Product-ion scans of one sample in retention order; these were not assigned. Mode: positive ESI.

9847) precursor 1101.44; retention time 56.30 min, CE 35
strong (>30%): 665.30 666.26
medium (5-30%): 391.24 486.23 504.35 607.24 647.30 834.46 891.38 892.35 1043.43 1044.65 1083.59 1084.72

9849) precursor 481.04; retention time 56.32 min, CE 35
strong (>30%): 440.01
medium (5-30%): 438.01 438.98 440.96 457.58
weak (<5%): 455.67 456.73 458.60

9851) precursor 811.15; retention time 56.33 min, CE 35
strong (>30%): 680.09 736.32 737.03
medium (5-30%): 438.01 666.07 666.97 680.99 722.65 728.09 738.13 787.88 788.60 793.17 801.70

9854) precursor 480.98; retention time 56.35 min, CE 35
strong (>30%): 440.00
medium (5-30%): 439.00 441.00 457.65
weak (<5%): 456.25 457.04

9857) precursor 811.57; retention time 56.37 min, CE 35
strong (>30%): 680.09 736.59
medium (5-30%): 666.09 681.10 722.59 737.61 788.12 793.63 801.93
weak (<5%): 438.12 456.20 723.50 727.74 789.08

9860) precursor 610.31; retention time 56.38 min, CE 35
strong (>30%): 397.35 448.30
medium (5-30%): 195.24 236.30 365.33 368.41 398.36 436.20 449.28 577.26 578.27
weak (<5%): 366.37 450.26 592.30

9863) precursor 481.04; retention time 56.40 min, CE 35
strong (>30%): 440.01
medium (5-30%): 438.04 439.07 441.01 457.61
weak (<5%): 456.79

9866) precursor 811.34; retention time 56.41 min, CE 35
strong (>30%): 680.12 736.61
medium (5-30%): 438.03 665.92 666.66 681.11 722.66 737.55 788.14 801.74
weak (<5%): 727.68 788.93 793.15 793.97

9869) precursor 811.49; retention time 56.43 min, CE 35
strong (>30%): 736.57
medium (5-30%): 438.07 666.06 679.85 680.60 722.39 723.22 737.49 788.03 789.19 793.70 802.00
weak (<5%): 728.00 801.38

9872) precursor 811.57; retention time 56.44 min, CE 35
strong (>30%): 736.64
medium (5-30%): 437.98 666.12 679.87 680.58 722.67 737.42 738.03 788.09 793.28 801.84
weak (<5%): 681.51 727.70 789.06

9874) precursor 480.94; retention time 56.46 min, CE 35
strong (>30%): 438.05 440.00
medium (5-30%): 439.06 441.02 455.55 457.34
weak (<5%): 458.57

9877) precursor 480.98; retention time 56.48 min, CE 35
strong (>30%): 440.02
medium (5-30%): 439.05 440.99 456.66 457.54
weak (<5%): 438.00

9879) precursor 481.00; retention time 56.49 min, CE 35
strong (>30%): 439.98
medium (5-30%): 437.99 439.23 441.05 457.48
weak (<5%): 456.41 458.68

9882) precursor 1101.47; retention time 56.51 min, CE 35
strong (>30%): 665.30 1043.37
medium (5-30%): 339.26 485.26 486.21 607.29 632.42 647.29 648.27 666.37 892.37 1044.44 1083.53 1084.60

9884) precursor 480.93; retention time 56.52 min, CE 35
strong (>30%): 438.03 440.01
medium (5-30%): 439.07 441.08 455.59 457.53
weak (<5%): 456.66 458.69

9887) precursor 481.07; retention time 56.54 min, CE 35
strong (>30%): 439.99
medium (5-30%): 438.02 439.25 441.00 457.55
weak (<5%): 455.57 456.66

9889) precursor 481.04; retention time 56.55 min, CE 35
strong (>30%): 439.99
medium (5-30%): 438.97 441.06 457.58
weak (<5%): 456.85 458.68

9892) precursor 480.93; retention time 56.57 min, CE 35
strong (>30%): 439.98
medium (5-30%): 438.02 438.96 441.10 456.80 457.58
weak (<5%): 455.58 458.63

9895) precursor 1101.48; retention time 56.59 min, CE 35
strong (>30%): 665.29
medium (5-30%): 485.28 607.45 647.22 648.37 666.29 891.44 892.30 1043.39 1044.44 1083.52 1084.64
weak (<5%): 745.32 834.39

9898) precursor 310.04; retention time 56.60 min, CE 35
strong (>30%): 244.10 246.03 267.98 282.03
medium (5-30%): 176.93 202.04 204.07 209.17 245.04 247.15 267.23 269.00 281.16 282.97

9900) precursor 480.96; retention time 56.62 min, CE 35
strong (>30%): 438.08 440.05
medium (5-30%): 439.37 440.98 455.61 457.39

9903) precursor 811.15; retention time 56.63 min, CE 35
strong (>30%): 679.85 680.58 736.35 737.05
medium (5-30%): 438.04 665.82 666.52 722.67 738.15 787.82 788.58 793.18 794.15 801.72

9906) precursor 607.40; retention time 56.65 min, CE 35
strong (>30%): 395.27 397.26 448.23
medium (5-30%): 195.03 363.29 365.24 368.16 396.26 436.10 577.33
weak (<5%): 236.22 575.27 591.29

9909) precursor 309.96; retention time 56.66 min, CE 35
strong (>30%): 244.07 246.09 267.91 282.05
medium (5-30%): 197.15 201.94 203.99 209.14 245.09 247.10 266.99 269.00 281.32 283.06

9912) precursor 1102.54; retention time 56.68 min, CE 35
strong (>30%): 665.24 666.25 1043.33
medium (5-30%): 485.29 486.32 608.43 647.20 648.31 667.18 892.41 893.31 1044.31 1083.53 1084.66

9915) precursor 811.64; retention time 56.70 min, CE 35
strong (>30%): 680.11 736.34 737.06
medium (5-30%): 438.06 666.20 681.09 722.67 738.11 787.92 788.58 793.12 793.96 801.78 802.66

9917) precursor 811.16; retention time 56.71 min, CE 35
strong (>30%): 736.56
medium (5-30%): 438.12 666.05 679.81 680.43 681.05 722.69 737.56 788.13 789.10 793.26
weak (<5%): 727.73 793.91 802.02

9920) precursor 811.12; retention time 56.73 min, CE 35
strong (>30%): 680.11 736.59
medium (5-30%): 438.07 665.84 666.51 681.11 722.61 737.53 787.88 788.56 793.24
weak (<5%): 727.98 794.06 802.15

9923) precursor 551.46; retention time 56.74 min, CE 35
strong (>30%): 324.30
medium (5-30%): 210.14 325.33 389.95 438.12 486.50 494.91
weak (<5%): 243.12 390.76 470.62 485.54 519.32 528.82 536.27

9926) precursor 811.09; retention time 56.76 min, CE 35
strong (>30%): 680.09 736.61
medium (5-30%): 666.06 681.09 722.39 723.12 737.49 788.17 793.20 801.71
weak (<5%): 438.13 667.01 727.74 789.18

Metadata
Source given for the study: Lotus japonicus
Acquired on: LTQ-FT (Thermo Fisher Scientific)
Sample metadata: ecotype: B-129; tissue: flower; organism: Lotus japonicus
Data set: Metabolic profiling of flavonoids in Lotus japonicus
